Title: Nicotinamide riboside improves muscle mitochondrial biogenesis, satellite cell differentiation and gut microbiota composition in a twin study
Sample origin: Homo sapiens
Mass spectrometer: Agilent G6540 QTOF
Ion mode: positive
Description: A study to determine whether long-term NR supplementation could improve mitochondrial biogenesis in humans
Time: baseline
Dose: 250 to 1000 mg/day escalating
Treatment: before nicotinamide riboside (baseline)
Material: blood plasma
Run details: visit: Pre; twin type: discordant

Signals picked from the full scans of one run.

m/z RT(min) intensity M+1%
648.238 0.59 6.9e2 -
582.247 0.60 2.3e3 -
331.130 0.60 2.1e3 -
442.229 0.60 1.3e3 -
902.458 0.60 9.2e2 -
867.424 0.60 8.8e2 -
157.134 0.60 7.2e2 -
934.474 0.60 6.9e2 -
1404.699 0.60 5.7e2 -
185.128 0.61 2.3e3 -
430.383 0.61 2.2e3 -
140.107 0.61 1.6e3 -
581.240 0.61 1.5e3 -
182.191 0.61 1.3e3 -
137.070 0.61 1.3e3 -
337.145 0.61 8.9e2 -
372.273 0.61 7.0e2 -
1020.513 0.61 5.8e2 -
159.157 0.61 4.3e2 -
402.359 0.62 2.4e3 -
631.240 0.62 1.4e3 -
285.298 0.62 1.1e3 -
571.463 0.62 1.1e3 -
285.125 0.62 1.1e3 -
409.372 0.62 9.9e2 -
726.161 0.62 8.3e2 -
266.222 0.62 8.1e2 -
289.292 0.62 6.5e2 -
585.474 0.62 5.0e2 -
152.071 0.63 1.2e3 -
182.153 0.63 1.1e3 -
182.117 0.63 9.5e2 -
529.208 0.63 8.1e2 -
707.491 0.64 2.1e3 68
647.235 0.64 1.8e3 -
199.132 0.64 8.8e2 -
709.284 0.65 2.2e3 -
900.685 0.65 2.0e3 59
902.697 0.65 1.8e3 -
156.103 0.65 1.7e3 -
